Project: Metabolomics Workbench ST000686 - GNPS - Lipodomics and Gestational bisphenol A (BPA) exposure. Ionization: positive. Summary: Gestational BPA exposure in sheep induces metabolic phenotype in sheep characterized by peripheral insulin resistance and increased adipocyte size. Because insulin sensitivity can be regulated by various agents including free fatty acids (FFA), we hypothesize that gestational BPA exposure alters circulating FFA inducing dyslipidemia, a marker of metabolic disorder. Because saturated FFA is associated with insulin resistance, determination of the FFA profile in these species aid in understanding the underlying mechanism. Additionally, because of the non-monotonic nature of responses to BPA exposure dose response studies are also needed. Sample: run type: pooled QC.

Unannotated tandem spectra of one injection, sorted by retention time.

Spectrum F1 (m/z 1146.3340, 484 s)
184.0729[4],
221.0853[1],
223.0631[1],
266.9978[1],
281.0501[3],
285.0099[1],
295.1042[1],
297.0806[2],
299.0630[2],
341.0185[3],
355.0717[14],
369.1228[1],
371.1018[14],
415.0390[1],
429.0894[12],
445.1206[9],
503.1104[5],
519.1396[3],
577.1270[2],
651.1486[1],
667.6114[2],
791.6080[2],
835.6699[1],
850.6754[3],
1095.2643[1],
1111.2903[15],
1142.6604[1],
1146.3298[100]

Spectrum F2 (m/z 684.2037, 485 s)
73.0470[1],
147.0644[1],
149.0435[1],
207.0313[2],
221.0836[4],
223.0650[1],
225.0421[1],
239.0940[1],
266.9990[2],
281.0524[4],
282.2781[1],
285.0085[1],
295.1013[2],
299.0647[1],
324.9846[1],
341.0190[14],
355.0710[14],
359.0290[5],
400.9850[2],
429.0903[31],
445.1214[1],
475.0029[1],
489.0593[1],
643.5313[4],
651.1512[1],
666.6392[2],
682.0013[1],
684.2069[100]

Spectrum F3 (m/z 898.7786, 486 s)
86.0969[6],
198.0876[3],
693.6196[4],
715.5998[16],
827.7011[4],
839.5940[66],
895.7849[2],
898.7742[100]

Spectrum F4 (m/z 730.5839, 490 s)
184.0745[3],
185.0813[2],
339.2898[1],
341.3187[1],
357.2009[1],
369.3496[2],
370.3498[1],
392.2949[3],
411.3204[1],
420.3215[6],
537.4877[2],
730.5897[100]

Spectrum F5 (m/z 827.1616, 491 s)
125.0008[1],
184.0735[100],
185.0767[2],
612.6083[1],
618.6212[2],
619.6246[1],
642.6064[1],
643.6129[1],
644.6146[1],
767.6066[2],
768.6074[3],
797.6227[4],
798.1297[1],
809.6899[3],
825.0193[1],
827.1627[62]

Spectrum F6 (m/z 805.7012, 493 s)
124.9985[3],
146.9806[1],
184.0735[37],
185.0764[5],
186.0787[8],
187.0826[2],
264.2703[1],
313.2898[1],
414.2686[1],
600.5081[1],
621.4938[1],
622.4874[10],
745.4766[2],
746.4824[9],
746.5444[1],
746.6041[1],
787.6660[1],
787.6828[4],
788.6764[1],
801.6923[2],
802.6635[1],
802.6926[1],
803.0234[2],
803.0873[1],
805.6947[100]

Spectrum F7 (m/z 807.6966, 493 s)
184.0728[2],
594.6138[1],
600.6066[1],
618.6183[1],
623.4998[1],
624.5098[2],
624.5692[3],
624.6285[8],
748.5027[2],
748.5653[5],
748.6199[23],
772.6605[1],
805.0472[1],
807.6944[100]

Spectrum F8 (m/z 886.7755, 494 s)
86.0971[3],
198.0879[2],
600.6025[1],
600.6326[1],
612.4642[1],
618.6166[2],
640.6026[27],
703.5665[1],
737.5425[1],
764.5970[20],
765.5961[1],
804.5430[1],
815.6973[7],
823.6700[9],
824.6841[1],
826.5615[1],
826.6684[1],
827.5526[2],
827.5941[2],
868.6953[1],
886.7745[100]

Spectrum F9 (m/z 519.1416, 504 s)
57.0710[2],
73.0474[5],
95.0858[3],
123.1190[5],
147.0645[23],
149.0433[14],
165.1633[6],
203.1831[2],
207.0339[3],
221.0851[8],
223.0645[12],
225.0415[2],
265.0177[5],
281.0515[100],
299.0611[40],
326.9677[15],
341.0180[9],
344.9777[8],
359.0277[13],
382.3073[3],
415.0394[35],
427.8343[7],
429.0882[5],
459.2789[3],
475.3706[5],
483.5009[5],
503.1116[43],
519.1400[63]

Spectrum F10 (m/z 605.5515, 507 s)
81.0714[1],
95.0868[1],
109.1006[1],
121.1013[1],
135.1172[1],
236.2378[2],
237.2402[1],
247.2436[1],
250.2522[1],
251.2570[1],
252.2686[3],
253.2721[2],
264.2687[28],
265.2722[24],
267.2683[1],
282.2791[4],
283.2821[4],
340.3562[1],
341.3619[1],
575.5969[2],
587.5963[7],
603.6046[1],
605.5539[100]

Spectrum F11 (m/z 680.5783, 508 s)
59.0641[5],
123.1201[1],
263.2332[2],
264.2661[1],
369.3507[13],
381.3014[21],
383.3167[23],
407.3140[6],
409.3312[9],
435.3493[4],
437.3656[4],
463.3782[12],
465.3958[2],
491.4086[8],
495.2711[5],
519.4388[13],
547.4785[9],
551.3324[6],
565.5158[1],
575.5014[12],
603.5316[7],
604.6151[1],
607.3889[9],
631.6132[1],
662.6483[2],
663.4547[26],
663.5706[2],
680.5848[100]

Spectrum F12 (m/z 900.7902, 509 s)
86.0979[3],
184.0730[3],
198.0896[3],
573.4851[2],
575.5071[2],
603.4614[2],
605.4792[2],
627.4612[2],
695.6372[2],
717.6165[7],
794.5903[2],
829.7140[5],
837.6870[1],
840.6879[2],
841.6086[34],
865.6830[1],
883.7087[1],
900.7888[100]

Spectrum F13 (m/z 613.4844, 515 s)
95.0855[1],
135.1178[2],
155.0845[1],
163.1096[1],
175.1487[1],
245.1160[2],
261.2240[1],
262.2517[12],
263.2562[12],
264.2695[3],
265.2715[2],
275.1974[1],
277.2158[4],
313.2642[1],
335.1269[2],
339.2890[1],
340.2958[1],
557.4509[1],
578.5209[3],
613.4832[100]

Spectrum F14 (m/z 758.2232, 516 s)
147.0645[1],
149.0448[1],
184.0728[42],
221.0838[3],
225.0427[1],
239.0947[1],
281.0516[14],
295.1034[1],
299.0619[5],
326.9675[1],
341.0181[7],
355.0698[6],
359.0285[2],
400.9848[1],
415.0363[6],
429.0886[9],
445.1212[1],
503.1080[13],
756.1224[1],
758.2219[100]

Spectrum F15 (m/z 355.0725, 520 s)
119.0879[3],
165.0705[8],
199.0705[13],
250.9650[10],
267.0022[62],
267.0135[15],
285.0107[41],
355.0739[100]

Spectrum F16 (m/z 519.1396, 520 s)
73.0463[7],
81.0727[1],
107.0848[4],
147.0639[10],
149.0459[9],
183.1715[2],
207.0330[5],
221.0815[4],
223.0647[7],
225.0397[5],
265.0184[5],
281.0515[100],
299.0622[37],
326.9660[17],
341.0144[11],
344.9774[5],
415.0374[20],
437.2041[3],
460.2582[3],
501.5082[2],
503.1052[30],
519.1380[42]

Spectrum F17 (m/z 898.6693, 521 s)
184.0710[1],
603.5287[1],
619.4777[1],
655.6135[2],
658.6091[1],
693.6133[1],
715.5928[4],
774.6307[1],
779.6094[2],
838.5370[1],
838.5778[1],
838.6085[1],
838.6870[9],
839.5915[17],
840.6971[2],
851.5134[1],
863.7151[5],
863.7515[1],
898.6686[100]

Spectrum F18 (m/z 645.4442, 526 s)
117.0675[1],
123.1174[1],
251.2563[1],
262.2523[6],
263.2552[6],
264.2673[3],
265.2686[1],
276.2697[1],
278.2891[1],
279.2845[1],
280.2631[1],
281.2716[1],
283.2787[2],
290.2853[1],
307.2029[1],
339.2901[1],
345.1631[1],
363.3617[1],
365.3207[1],
367.3362[1],
369.3534[2],
401.2229[1],
533.3169[1],
589.3746[2],
615.6294[1],
627.6233[4],
645.4455[100]

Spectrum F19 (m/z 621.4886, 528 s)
121.1010[1],
129.0684[1],
131.0850[1],
133.1005[1],
143.0901[1],
145.0999[1],
149.1340[1],
183.1168[1],
199.1092[1],
266.2832[22],
267.2085[2],
267.2883[16],
284.2935[5],
285.2243[3],
285.2965[4],
337.2732[4],
339.2866[3],
341.2426[1],
354.3521[1],
354.3720[7],
355.3762[10],
453.1143[3],
509.1877[3],
547.4600[2],
565.2558[2],
603.6263[34],
608.2377[1],
621.4863[100]

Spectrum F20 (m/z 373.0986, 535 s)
73.0472[8],
73.0576[1],
75.0444[3],
150.0449[2],
250.9645[2],
250.9846[2],
252.9628[7],
266.9978[10],
267.0176[2],
267.0361[2],
267.9995[8],
268.9748[2],
268.9982[40],
270.9731[8],
281.0565[4],
282.9489[2],
283.0458[3],
285.0014[2],
285.0125[3],
286.0134[4],
287.0089[14],
341.0302[3],
355.0700[35],
357.0669[100],
358.0719[2],
373.0998[61]

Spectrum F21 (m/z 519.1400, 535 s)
73.0496[7],
147.0648[16],
149.0461[17],
221.0822[5],
223.0618[3],
225.0410[7],
265.0168[7],
281.0511[100],
299.0625[34],
324.9914[2],
326.9667[22],
341.0162[14],
344.9738[3],
359.0291[9],
399.0047[3],
415.0369[39],
501.5463[3],
503.1107[40],
519.1385[54]

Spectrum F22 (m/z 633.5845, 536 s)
252.2691[10],
253.2725[8],
264.2695[100],
265.2730[77],
282.2802[15],
283.2835[13],
368.3917[2],
369.3939[4],
603.6289[9],
615.6284[33],
631.6050[3]

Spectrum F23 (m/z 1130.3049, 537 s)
267.0009[1],
281.0518[3],
285.0099[1],
297.0831[1],
299.0602[1],
341.0169[3],
355.0699[11],
359.0293[1],
371.1009[17],
429.0891[7],
445.1209[13],
503.1050[2],
519.1401[2],
961.7512[2],
1130.2996[100]

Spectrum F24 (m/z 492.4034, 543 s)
60.0851[5],
67.0569[2],
102.1277[100],
149.0959[5],
211.1318[10],
307.1127[12],
363.1783[79],
419.2297[30],
432.0920[14],
436.2296[5],
475.2996[78],
492.4081[56]

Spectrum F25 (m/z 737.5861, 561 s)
351.2289[1],
369.2408[7],
435.3497[1],
437.3643[3],
438.3663[3],
439.3772[2],
440.3835[2],
463.3802[3],
464.3825[5],
466.3994[1],
492.4191[1],
520.4441[1],
522.4613[1],
549.4868[1],
550.4934[2],
576.5070[1],
577.5196[4],
578.5231[15],
604.5350[1],
702.5767[1],
720.6077[1],
737.5855[100]

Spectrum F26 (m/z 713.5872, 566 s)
183.1740[1],
211.2062[1],
327.2299[1],
345.2402[7],
411.3486[1],
412.3488[1],
439.3783[12],
440.3825[26],
467.4091[11],
468.4142[22],
495.4415[17],
496.4460[41],
523.4730[3],
524.4760[8],
552.5081[1],
711.2763[1],
713.5883[100]

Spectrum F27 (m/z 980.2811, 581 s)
147.0634[1],
221.0831[3],
281.0501[5],
295.1028[1],
299.0622[2],
341.0181[3],
355.0690[8],
359.0296[1],
415.0279[2],
429.0883[10],
501.5173[1],
503.1056[9],
822.6712[3],
895.6692[1],
895.7315[1],
898.7018[2],
947.7081[3],
947.7653[22],
963.2407[3],
963.2577[1],
980.2805[100]

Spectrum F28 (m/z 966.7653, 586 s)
129.0720[1],
311.2355[1],
311.2593[1],
597.4901[1],
603.5309[5],
605.5460[3],
619.4706[1],
621.4835[16],
623.5045[1],
645.4863[3],
647.5057[3],
665.5115[2],
667.5368[1],
669.4751[1],
695.4941[3],
848.6852[1],
864.5551[1],
897.7119[1],
906.6057[1],
906.6479[1],
907.3963[1],
924.7161[1],
931.7690[5],
942.7246[1],
948.8448[1],
949.7470[2],
949.7838[2],
966.7595[100]

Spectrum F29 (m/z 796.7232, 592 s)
184.0727[10],
466.4036[1],
495.4315[6],
495.4518[1],
496.4423[8],
497.4451[10],
498.4517[11],
499.4532[7],
520.4406[2],
521.4492[9],
522.4494[7],
523.4534[5],
523.4753[2],
524.4652[6],
547.4713[2],
548.4706[3],
549.4781[5],
550.4867[5],
551.4897[7],
553.5021[3],
576.5005[4],
577.5101[5],
578.5142[10],
579.5192[10],
579.5472[2],
580.5305[1],
761.6930[5],
796.7205[100]

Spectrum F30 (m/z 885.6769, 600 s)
563.4945[1],
564.4976[1],
573.4853[1],
575.5029[1],
595.4733[1],
597.4850[2],
599.5060[3],
601.5170[1],
605.5129[3],
619.4714[1],
621.4832[1],
868.7480[1],
875.7104[10],
882.8060[1],
885.6777[100]

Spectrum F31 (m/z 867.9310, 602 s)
88.1130[4],
261.2209[6],
313.2782[5],
339.2917[9],
505.4489[4],
523.4535[6],
523.4693[7],
541.4634[7],
543.4814[3],
563.7987[10],
564.7978[4],
571.4707[6],
575.4999[11],
577.5204[8],
587.5051[6],
597.4890[37],
599.5035[12],
611.8798[6],
613.5187[5],
613.8864[4],
615.5027[8],
625.5359[3],
741.6466[3],
769.6638[3],
783.6539[6],
835.7051[3],
835.7500[3],
853.7311[100]

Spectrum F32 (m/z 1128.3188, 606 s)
221.0837[3],
225.0427[1],
239.0940[1],
281.0511[3],
295.1025[2],
299.0620[1],
341.0193[2],
355.0703[12],
359.0298[1],
369.1227[1],
415.0390[1],
429.0888[13],
503.1087[4],
577.1245[1],
651.1431[1],
1111.2931[3],
1124.6744[1],
1128.3181[100]

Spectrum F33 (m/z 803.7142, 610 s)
121.1005[1],
135.1148[1],
184.0741[6],
186.0781[1],
237.2227[1],
263.2411[2],
285.2427[1],
313.2747[3],
473.4281[1],
501.4730[2],
519.4261[1],
519.4489[2],
521.4614[7],
523.4781[12],
547.4765[11],
549.4883[5],
575.5067[11],
577.5190[3],
577.5490[1],
603.5312[3],
743.4559[3],
753.7104[1],
771.7655[1],
785.6034[1],
785.7098[9],
803.7162[100]

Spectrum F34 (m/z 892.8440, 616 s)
88.1129[2],
262.2536[13],
264.2687[7],
577.5195[4],
610.4911[1],
610.5930[1],
612.5054[1],
612.6086[20],
624.5024[1],
874.8613[1],
892.8481[100]

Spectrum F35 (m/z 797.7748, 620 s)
184.0711[1],
239.2374[1],
240.2395[1],
495.4402[11],
496.4460[17],
523.4728[45],
524.4770[100],
551.5034[16],
552.5082[54],
579.5372[6],
580.5398[13],
608.5698[1],
795.1617[1]

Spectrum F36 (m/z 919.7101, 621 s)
88.0796[1],
88.1124[21],
89.1153[3],
575.4987[1],
576.5035[1],
603.5350[1],
604.5383[1],
606.5522[1],
611.9185[1],
612.8914[1],
613.8932[20],
614.8956[43],
615.4994[1],
615.8987[7],
617.5140[1],
619.6282[1],
635.4942[1],
636.6238[1],
637.6292[1],
639.4852[1],
641.5129[1],
646.5468[1],
853.7303[3],
891.7385[5],
901.8806[2],
916.7515[1],
916.8925[1],
919.7189[100]

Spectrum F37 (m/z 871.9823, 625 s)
262.2504[23],
263.2515[10],
264.2704[40],
265.2725[28],
527.4764[12],
551.5029[34],
567.5217[14],
573.4947[37],
574.4894[22],
575.5021[94],
576.5161[33],
577.5311[23],
586.5978[13],
589.5192[15],
589.6019[26],
591.5352[20],
599.5005[100],
600.5076[19],
601.5155[19],
601.5345[24],
612.6002[10],
613.6101[10],
614.6259[44],
617.6406[10],
811.8264[12],
854.7272[28],
855.7429[49],
868.7476[57]

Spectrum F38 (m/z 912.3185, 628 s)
264.2688[10],
269.2266[6],
287.2367[8],
327.2892[5],
589.5213[6],
591.5353[79],
599.5040[5],
601.5148[4],
603.5318[6],
607.8562[25],
608.8616[26],
609.8688[27],
610.8754[20],
611.8793[15],
612.8848[10],
613.5194[18],
614.6238[11],
615.5367[7],
624.5025[6],
625.5209[22],
626.5153[4],
627.5376[4],
632.6338[4],
639.5357[6],
894.8652[64],
895.7749[19],
906.7570[59],
912.3177[100]

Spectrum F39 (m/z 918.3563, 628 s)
611.8805[1],
612.8864[9],
613.8944[100],
614.8975[12],
918.3559[96]

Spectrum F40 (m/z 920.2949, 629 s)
264.2696[2],
577.5211[2],
612.8872[3],
613.8902[55],
614.6225[2],
614.8957[83],
615.6251[3],
615.9000[100],
616.9034[5],
632.8566[3],
640.6410[1],
917.3955[1],
918.2748[1],
918.7619[3],
920.2889[39]

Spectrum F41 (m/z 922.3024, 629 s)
575.5053[1],
577.5151[1],
601.5205[1],
612.8948[1],
613.8918[1],
614.9019[1],
615.8984[1],
616.9016[1],
623.5122[1],
633.8668[1],
649.5342[1],
922.3049[100]

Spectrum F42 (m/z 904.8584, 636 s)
265.2526[3],
266.2563[2],
339.2900[2],
340.2932[1],
576.5077[2],
577.5144[3],
578.5247[3],
579.5266[3],
601.5203[6],
602.5241[17],
603.5338[55],
604.5391[90],
605.5422[100],
606.5543[16],
607.5578[17],
629.5522[2],
630.5547[5],
631.5584[6],
869.7905[2],
887.8008[13],
901.9109[2]

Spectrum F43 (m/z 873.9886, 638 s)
147.1147[9],
161.1318[11],
215.1796[11],
243.2092[8],
247.2411[11],
257.2264[9],
259.2401[8],
261.2570[7],
264.2715[7],
265.2530[7],
265.2742[7],
273.2547[8],
369.3498[100],
573.4919[9],
574.4885[12],
575.5031[83],
576.5079[62],
577.5232[41],
591.5370[33],
599.5075[31],
600.5084[55],
601.5183[58],
602.5180[22],
603.5289[36],
617.6404[11],
786.6073[10],
855.7723[16],
856.7482[59]

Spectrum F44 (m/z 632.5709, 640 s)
81.0714[1],
252.2695[3],
264.2682[25],
265.2521[1],
266.2739[1],
278.2852[1],
282.2791[4],
368.3910[1],
602.6202[2],
614.6224[4],
630.5295[1],
632.5696[100]

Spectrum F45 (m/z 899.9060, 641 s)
264.2713[3],
340.3086[2],
577.5198[6],
578.5256[6],
591.5346[3],
592.5392[3],
599.5021[11],
600.5150[16],
601.5210[10],
602.5266[18],
603.5366[7],
604.5419[3],
613.5256[4],
614.5198[4],
625.5069[3],
625.5287[3],
626.5211[9],
628.5549[5],
629.5536[5],
882.7615[8],
896.7795[100],
899.8942[56]

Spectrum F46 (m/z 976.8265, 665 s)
88.1118[2],
605.5483[1],
927.8336[1],
976.8408[100]

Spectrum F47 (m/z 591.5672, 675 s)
57.0718[1],
71.0871[1],
83.0860[1],
85.1018[1],
149.1324[1],
247.2426[1],
291.2466[1],
489.3570[1],
574.4026[2],
589.6716[1],
591.5701[100]

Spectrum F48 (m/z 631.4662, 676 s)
195.0994[2],
263.1258[9],
563.4449[12],
629.4330[1],
631.4708[100]

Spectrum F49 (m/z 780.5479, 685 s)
146.9807[1],
184.0724[2],
575.5034[3],
597.4874[10],
721.4811[13],
744.4655[1],
745.6213[1],
778.0408[1],
780.5532[100]

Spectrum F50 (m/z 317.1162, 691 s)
80.9458[8],
81.0709[1],
88.1118[6],
98.9746[5],
121.0312[18],
136.9268[6],
145.0994[6],
149.0237[82],
198.9365[7],
256.9650[17],
257.0034[6],
258.2481[14],
299.1635[4],
317.1154[100]

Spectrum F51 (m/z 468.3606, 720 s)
159.0428[2],
188.0440[6],
189.0511[4],
190.0614[1],
202.0591[16],
244.1046[1],
257.1142[3],
271.1329[1],
283.1757[1],
285.1475[1],
317.2802[1],
327.1983[2],
397.2704[1],
425.3391[19],
451.3682[1],
453.3354[1],
468.3580[100]

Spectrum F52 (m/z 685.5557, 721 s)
317.2085[11],
685.5527[100]
